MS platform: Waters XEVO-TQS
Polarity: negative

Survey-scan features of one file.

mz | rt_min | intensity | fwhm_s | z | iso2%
316.511 | 6.94 | 2.1e6 | 13 | - | -
126.244 | 6.94 | 1.8e6 | 24 | - | -
214.850 | 6.98 | 1.2e7 | 116 | - | -
138.792 | 6.98 | 2.6e6 | 13 | - | -
139.177 | 6.98 | 2.4e6 | 16 | - | -
221.188 | 6.98 | 2.2e6 | 13 | - | -
301.211 | 6.98 | 2.1e6 | 16 | - | -
213.121 | 7.03 | 6.6e6 | 74 | - | -
216.386 | 7.03 | 6.3e6 | 155 | - | -
213.185 | 7.03 | 4.9e6 | 29 | - | -
223.237 | 7.03 | 3.6e6 | 42 | - | -
138.600 | 7.03 | 2.2e6 | 13 | - | -
140.713 | 7.03 | 1.7e6 | 16 | - | -
118.241 | 7.07 | 1.4e7 | 18 | - | -
257.423 | 7.07 | 1.3e7 | 11 | - | -
99.226 | 7.07 | 1.3e7 | 18 | - | -
118.305 | 7.07 | 1.0e7 | 11 | - | -
117.665 | 7.07 | 1.0e7 | 18 | - | -
214.466 | 7.07 | 1.0e7 | 126 | - | -
98.650 | 7.07 | 9.8e6 | 18 | - | -
98.522 | 7.07 | 9.2e6 | 8 | - | -
99.290 | 7.07 | 8.6e6 | 16 | - | -
257.743 | 7.07 | 7.6e6 | 11 | - | -
272.979 | 7.07 | 7.0e6 | 29 | - | -
257.487 | 7.07 | 6.9e6 | 16 | - | -
273.171 | 7.07 | 6.6e6 | 13 | - | -
223.621 | 7.07 | 6.6e6 | 53 | - | -
212.417 | 7.07 | 6.6e6 | 24 | - | -
257.551 | 7.07 | 6.2e6 | 16 | - | -
272.659 | 7.07 | 5.9e6 | 29 | - | -
312.350 | 7.07 | 5.9e6 | 24 | - | -
98.458 | 7.07 | 5.8e6 | 18 | - | -
256.334 | 7.07 | 5.8e6 | 16 | - | -
221.892 | 7.07 | 5.7e6 | 61 | - | -
312.286 | 7.07 | 5.6e6 | 61 | - | -
312.542 | 7.07 | 5.6e6 | 40 | - | -
257.935 | 7.07 | 5.4e6 | 11 | - | -
279.061 | 7.07 | 5.3e6 | 11 | - | -
257.999 | 7.07 | 5.3e6 | 16 | - | -
118.881 | 7.07 | 5.2e6 | 18 | - | -
